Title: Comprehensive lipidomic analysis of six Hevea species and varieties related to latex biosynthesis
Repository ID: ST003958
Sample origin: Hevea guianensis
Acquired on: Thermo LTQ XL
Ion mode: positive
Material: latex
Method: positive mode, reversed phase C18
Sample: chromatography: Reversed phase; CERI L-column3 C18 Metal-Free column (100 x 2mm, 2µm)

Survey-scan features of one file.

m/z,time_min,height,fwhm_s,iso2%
223.1,5.63,2.3e3,5,-
221.1,5.67,4.2e3,6,-
503.1,5.75,3.8e3,23,-
429.1,5.75,3.1e3,6,-
1146.6,5.76,2.7e3,20,-
221.1,5.78,3.6e3,3,-
529.0,5.82,1.5e3,6,-
503.1,5.85,4.0e3,17,-
341.1,5.86,3.4e3,21,-
359.0,5.89,3.9e3,45,-
223.1,5.91,2.6e3,6,-
221.1,5.96,3.5e3,20,-
281.1,6.00,2.2e3,7,-
503.1,6.05,3.8e3,31,-
341.1,6.14,2.7e3,5,-
359.8,6.14,1.3e3,6,-
1106.6,6.20,3.7e3,142,-
1163.6,6.21,1.9e3,10,-
1129.9,6.23,5.5e3,51,-
341.1,6.26,3.3e3,10,-
415.1,6.34,3.2e3,3,-
341.1,6.34,3.0e3,10,-
281.1,6.36,2.8e3,6,-
281.1,6.42,4.8e3,63,-
503.1,6.42,4.4e3,27,-
203.1,6.49,1.7e3,10,-
341.1,6.54,4.5e3,3,-
429.1,6.59,4.7e3,13,-
221.1,6.59,3.8e3,29,-
416.0,6.60,2.1e3,8,-
223.1,6.62,2.5e3,4,-
341.1,6.63,3.2e3,8,-
359.0,6.67,3.2e3,24,-
221.1,6.70,3.9e3,10,-
503.1,6.74,5.3e3,17,-
341.1,6.76,3.6e3,5,-
229.4,6.87,1.5e3,6,-
203.1,6.91,1.7e3,5,-
355.1,6.95,8.0e3,54,-
341.1,6.95,4.8e3,11,-
503.1,7.00,6.2e3,15,-
1303.2,7.00,1.9e3,4,-
519.2,7.02,2.7e3,8,-
359.0,7.07,4.0e3,10,-
429.1,7.09,4.4e3,33,-
341.1,7.13,3.8e3,7,-
221.1,7.14,4.0e3,24,-
583.2,7.17,3.7e3,27,-
359.0,7.17,3.5e3,13,-
504.2,7.17,2.3e3,3,-
281.1,7.20,1.7e3,6,-
503.1,7.24,5.3e3,8,-
341.1,7.24,3.9e3,6,-
221.1,7.27,3.3e3,7,-
1129.9,7.28,6.0e3,22,-
519.1,7.32,2.7e3,14,-
281.0,7.35,4.1e3,29,-
341.1,7.38,3.9e3,12,-
583.2,7.38,3.8e3,36,-
504.1,7.38,2.8e3,11,-
209.1,7.39,1.9e3,8,-
225.1,7.47,2.1e3,5,-
487.3,7.52,2.1e3,4,-
1129.9,7.57,5.7e3,30,-
519.1,7.60,3.1e3,11,-
221.1,7.64,4.2e3,33,-
504.1,7.67,2.9e3,3,-
503.1,7.71,6.3e3,15,-
1146.6,7.75,3.1e3,104,-
223.1,7.76,2.7e3,13,-
1106.6,7.87,3.7e3,87,-
223.1,7.87,2.8e3,3,-
225.1,7.89,2.3e3,14,-
209.1,7.89,1.7e3,5,-
299.1,7.94,5.0e3,71,-
583.2,8.00,3.5e3,17,-
1163.7,8.00,1.7e3,6,-
221.1,8.02,3.4e3,13,-
209.1,8.02,2.1e3,7,-
223.1,8.03,2.4e3,8,-
281.1,8.05,2.7e3,13,-
225.0,8.05,2.1e3,4,-
504.2,8.05,2.0e3,6,-
205.3,8.05,1.4e3,8,-
497.2,8.06,2.2e3,14,-
223.1,8.13,3.7e3,8,-
281.1,8.18,2.9e3,17,-
341.1,8.19,4.7e3,13,-
519.1,8.19,3.5e3,37,-
503.1,8.21,6.1e3,10,-
532.3,8.24,4.3e3,30,-
1146.6,8.24,3.0e3,49,-
221.1,8.27,4.3e3,69,-
487.3,8.27,3.7e3,27,-
211.4,8.30,1.2e3,6,-
281.1,8.32,4.2e3,45,-
341.1,8.34,5.2e3,11,-
504.1,8.37,3.1e3,6,-
583.2,8.38,3.1e3,13,-
219.2,8.40,2.2e3,15,-
341.1,8.45,4.2e3,3,-
519.2,8.47,2.8e3,11,-
503.1,8.51,6.4e3,7,-
519.1,8.51,3.9e3,25,-
547.3,8.51,2.0e3,5,-
203.2,8.56,2.6e3,5,-
503.1,8.58,5.7e3,14,-
497.2,8.60,3.4e3,27,-
299.1,8.62,4.6e3,25,-
341.1,8.63,3.8e3,10,-
281.0,8.67,3.6e3,23,-
762.3,8.67,2.8e3,12,-
552.4,8.70,2.8e3,7,-
745.3,8.73,3.2e3,17,-
1146.6,8.74,3.0e3,16,-
551.4,8.76,8.7e3,10,-
299.1,8.78,4.1e3,10,-
531.4,8.78,3.1e3,5,-
528.4,8.78,3.1e3,6,-
219.2,8.78,2.0e3,6,-
341.1,8.80,4.3e3,10,-
583.2,8.80,2.9e3,27,-
415.1,8.87,2.2e3,6,-
209.1,8.91,2.0e3,14,-
281.1,8.93,2.9e3,9,-
597.3,8.98,2.7e3,4,-
1309.2,8.98,2.1e3,4,-
1031.5,8.99,3.9e3,17,-
519.2,8.99,2.6e3,9,-
791.4,9.01,4.0e3,94,-
281.1,9.01,3.3e3,16,-
1146.6,9.01,2.8e3,19,-
415.1,9.02,1.9e3,7,-
503.1,9.06,5.7e3,17,-
557.3,9.14,4.9e3,14,-
1010.4,9.14,3.0e3,11,-
790.4,9.17,8.0e3,58,-
492.3,9.17,6.8e3,9,-
346.3,9.17,6.3e3,11,-
571.4,9.17,6.2e3,12,-
671.3,9.17,3.7e3,9,-
649.3,9.20,5.8e3,11,-
762.3,9.20,4.3e3,81,-
1106.7,9.20,4.0e3,83,-
550.4,9.20,3.3e3,7,-
401.1,9.20,1.9e3,15,-
596.2,9.24,3.7e3,132,-
331.2,9.25,3.3e3,20,-
504.2,9.27,2.6e3,5,-
1032.5,9.27,2.3e3,22,-
355.1,9.28,9.2e3,9,-
429.1,9.28,5.7e3,20,-
745.3,9.28,4.3e3,41,-
223.1,9.28,3.9e3,56,-
767.3,9.28,3.4e3,44,-
219.2,9.28,2.5e3,20,-
595.2,9.33,8.2e3,117,-
1129.9,9.42,5.7e3,351,-
341.1,9.42,5.4e3,28,-
533.3,9.47,2.9e3,17,-
1031.5,9.49,4.0e3,33,-
401.1,9.49,1.9e3,9,-
767.3,9.52,3.3e3,15,-
1146.6,9.52,3.0e3,15,-
431.2,9.53,3.0e3,37,-
547.3,9.54,2.7e3,23,-
1303.3,9.54,2.5e3,18,-
355.1,9.56,7.1e3,35,-
745.3,9.56,4.3e3,12,-
223.1,9.57,4.2e3,21,-
533.4,9.64,3.1e3,15,-
583.2,9.64,2.8e3,11,-
487.3,9.69,8.1e3,77,-
265.2,9.69,5.1e3,11,-
639.2,9.72,5.4e3,80,-
621.1,9.72,4.2e3,50,-
504.1,9.72,2.9e3,21,-
249.1,9.72,2.7e3,14,-
265.3,9.75,4.9e3,9,-
488.3,9.77,3.5e3,20,-
371.1,9.79,2.1e3,17,-
519.1,9.83,3.3e3,53,-
401.1,9.88,3.6e3,32,-
579.2,9.88,2.1e3,15,-
355.1,9.96,8.6e3,15,-
993.4,9.96,5.0e3,40,-
547.4,9.96,2.3e3,10,-
209.1,9.99,1.9e3,18,-
503.1,10.02,6.9e3,86,-
331.2,10.05,3.3e3,64,-
1146.6,10.05,2.9e3,7,-
519.2,10.05,2.4e3,6,-
281.1,10.07,2.9e3,52,-
225.0,10.08,3.1e3,74,-
745.3,10.11,4.2e3,50,-
1297.6,10.11,3.3e3,17,-
431.2,10.11,2.5e3,19,-
1038.5,10.12,8.9e3,49,-
223.1,10.12,4.5e3,38,-
1015.4,10.12,4.0e3,21,-
497.2,10.14,5.8e3,21,-
1031.5,10.14,1.9e3,8,-
994.4,10.17,3.9e3,29,-
1296.6,10.20,6.0e3,17,-
341.1,10.20,4.6e3,18,-
311.3,10.20,4.2e3,19,-
597.3,10.27,2.1e3,21,-
299.1,10.30,5.4e3,81,-
411.2,10.30,3.3e3,15,-
209.1,10.30,2.1e3,18,-
221.1,10.45,3.5e3,96,-
519.2,10.48,2.4e3,12,-
209.1,10.54,2.2e3,12,-
531.3,10.57,6.3e3,8,-
339.3,10.60,7.4e3,11,-
762.3,10.60,4.2e3,15,-
481.3,10.63,8.8e3,11,-
1106.6,10.63,3.7e3,95,-
311.3,10.63,2.9e3,6,-
579.2,10.63,2.5e3,12,-
341.1,10.66,5.7e3,26,-
574.6,10.69,2.3e3,9,-
621.2,10.70,3.0e3,32,-
504.1,10.73,2.1e3,17,-
640.2,10.75,2.5e3,9,-
583.2,10.75,2.5e3,13,-
497.2,10.76,4.6e3,10,-
1287.6,10.76,4.3e3,19,-
299.1,10.80,5.3e3,10,-
1261.6,10.80,5.1e3,23,-
349.2,10.82,1.9e3,11,-
1286.6,10.83,6.2e3,16,-
219.2,10.83,2.6e3,17,-
1146.6,10.84,3.4e3,52,-
256.3,10.94,3.6e3,6,-
791.3,10.96,2.4e3,12,-
487.3,10.97,3.1e3,10,-
716.2,10.97,2.7e3,9,-
341.1,10.98,4.7e3,6,-
531.3,11.00,2.5e3,7,-
503.1,11.01,5.1e3,54,-
576.5,11.01,3.1e3,12,-
702.5,11.03,6.8e3,4,-
574.6,11.03,4.1e3,30,-
519.2,11.03,1.9e3,5,-
596.2,11.07,2.6e3,10,-
297.1,11.07,2.2e3,24,-
401.1,11.12,3.3e3,51,-
519.2,11.12,2.7e3,19,-
219.2,11.13,2.7e3,18,-
299.1,11.17,6.5e3,24,-
341.1,11.17,5.7e3,15,-
453.3,11.20,6.0e3,8,-
762.3,11.20,3.8e3,16,-
698.2,11.20,2.5e3,8,-
579.2,11.23,2.4e3,11,-
595.2,11.25,5.5e3,23,-
281.1,11.25,3.5e3,35,-
697.2,11.26,4.7e3,42,-
790.4,11.27,2.8e3,6,-
225.1,11.28,2.3e3,13,-
341.1,11.30,5.6e3,6,-
221.1,11.30,4.2e3,87,-
349.2,11.34,2.9e3,16,-
698.2,11.34,2.4e3,8,-
1506.7,11.35,8.8e3,15,-
223.1,11.35,6.1e3,68,-
331.2,11.36,4.0e3,24,-
487.3,11.36,3.7e3,33,-
353.2,11.36,1.7e3,6,-
249.1,11.38,3.5e3,19,-
415.1,11.38,2.8e3,13,-
297.1,11.38,2.8e3,6,-
596.2,11.39,2.9e3,19,-
219.2,11.43,3.1e3,26,-
576.5,11.43,1.8e3,10,-
341.1,11.48,6.6e3,21,-
281.0,11.48,5.9e3,14,-
297.1,11.48,2.4e3,14,-
357.1,11.48,2.1e3,13,-
523.3,11.51,6.7e3,10,-
371.1,11.51,6.4e3,78,-
762.3,11.51,3.7e3,29,-
265.3,11.54,4.4e3,11,-
519.2,11.61,2.7e3,25,-
282.3,11.62,5.3e3,6,-
687.2,11.65,2.4e3,6,-
283.3,11.68,2.9e3,14,-
1038.5,11.69,2.8e3,14,-
791.2,11.69,2.3e3,14,-
309.3,11.70,5.7e3,17,-
497.2,11.70,3.4e3,6,-
299.1,11.72,6.1e3,19,-
341.1,11.74,5.6e3,13,-
532.4,11.74,4.1e3,28,-
225.0,11.75,3.0e3,9,-
445.1,11.75,2.9e3,10,-
323.2,11.76,4.1e3,4,-
309.3,11.80,7.0e3,9,-
497.2,11.80,4.7e3,29,-
249.1,11.80,2.5e3,15,-
311.3,11.87,3.2e3,15,-
1146.6,11.87,3.1e3,45,-
349.2,11.88,2.9e3,18,-
415.1,11.90,5.3e3,37,-
219.2,11.90,3.6e3,62,-
487.3,11.90,2.9e3,20,-
506.5,11.90,2.1e3,6,-
639.2,11.92,2.9e3,41,-
309.3,11.98,6.9e3,21,-
519.2,11.98,2.8e3,16,-
583.2,11.98,2.6e3,4,-
791.2,11.99,2.9e3,35,-
1106.7,12.02,3.8e3,79,-
297.1,12.03,2.7e3,3,-
356.1,12.04,2.2e3,4,-
225.0,12.04,2.0e3,10,-
621.1,12.04,2.0e3,6,-
716.2,12.06,5.6e3,40,-
341.1,12.07,5.4e3,8,-
554.6,12.10,4.6e3,21,-
331.2,12.12,4.2e3,34,-
249.1,12.12,3.1e3,7,-
767.3,12.12,2.2e3,7,-
794.5,12.13,2.7e3,14,-
1305.9,12.13,1.5e3,7,-
341.1,12.17,5.1e3,7,-
697.2,12.21,7.6e3,49,-
223.1,12.22,6.9e3,19,-
772.5,12.22,2.7e3,9,-
358.1,12.22,2.3e3,8,-
1010.5,12.23,8.3e3,34,-
1010.9,12.23,3.0e3,13,-
368.4,12.23,2.1e3,5,-
341.1,12.27,5.7e3,7,-
225.0,12.27,2.7e3,12,-
209.1,12.27,2.5e3,27,-
203.2,12.30,2.9e3,8,-
224.3,12.31,1.4e3,6,-
716.2,12.33,6.0e3,11,-
753.4,12.33,3.7e3,9,-
762.3,12.34,3.4e3,27,-
368.4,12.34,3.3e3,11,-
485.4,12.36,3.7e3,24,-
297.1,12.36,3.4e3,19,-
281.1,12.40,3.8e3,26,-
445.4,12.40,2.6e3,4,-
596.2,12.41,3.1e3,5,-
687.2,12.41,2.8e3,41,-
519.2,12.41,2.3e3,15,-
209.1,12.45,3.0e3,5,-
232.8,12.45,1.4e3,5,-
299.1,12.46,6.0e3,30,-
415.0,12.47,6.1e3,15,-
698.2,12.47,3.9e3,32,-
415.1,12.47,3.6e3,42,-
341.1,12.49,6.2e3,7,-
580.6,12.49,4.2e3,30,-
519.2,12.49,3.4e3,14,-
225.0,12.49,2.9e3,15,-
1135.0,12.50,3.8e3,15,-
639.2,12.50,3.1e3,28,-
331.2,12.50,2.9e3,30,-
487.3,12.50,2.9e3,17,-
745.3,12.51,3.8e3,82,-
1135.5,12.51,2.9e3,14,-
249.1,12.53,3.0e3,18,-
309.3,12.53,2.4e3,8,-
231.2,12.54,2.2e3,15,-
221.1,12.59,3.5e3,15,-
687.2,12.59,2.7e3,11,-
356.1,12.59,2.6e3,20,-
485.3,12.62,3.2e3,14,-
737.2,12.65,3.5e3,8,-
791.4,12.65,1.8e3,14,-
284.3,12.67,9.1e3,6,-
357.1,12.68,2.5e3,8,-
503.1,12.69,6.6e3,38,-
341.1,12.70,6.1e3,16,-
223.1,12.70,5.9e3,5,-
791.2,12.72,2.8e3,22,-
371.1,12.73,8.3e3,63,-
209.1,12.73,2.8e3,4,-
1303.3,12.73,1.7e3,3,-
445.1,12.74,3.6e3,75,-
1311.1,12.74,2.1e3,4,-
762.3,12.75,3.2e3,48,-
487.3,12.77,2.2e3,4,-
225.1,12.79,2.4e3,11,-
1259.6,12.81,6.9e3,40,-
584.5,12.81,4.8e3,7,-
341.1,12.82,6.1e3,29,-
281.1,12.82,4.4e3,52,-
532.4,12.84,4.4e3,55,-
223.1,12.87,6.2e3,34,-
219.2,12.87,3.9e3,26,-
534.6,12.90,4.3e3,37,-
487.3,12.90,2.6e3,26,-
406.3,12.95,2.3e3,15,-
356.1,12.95,2.0e3,16,-
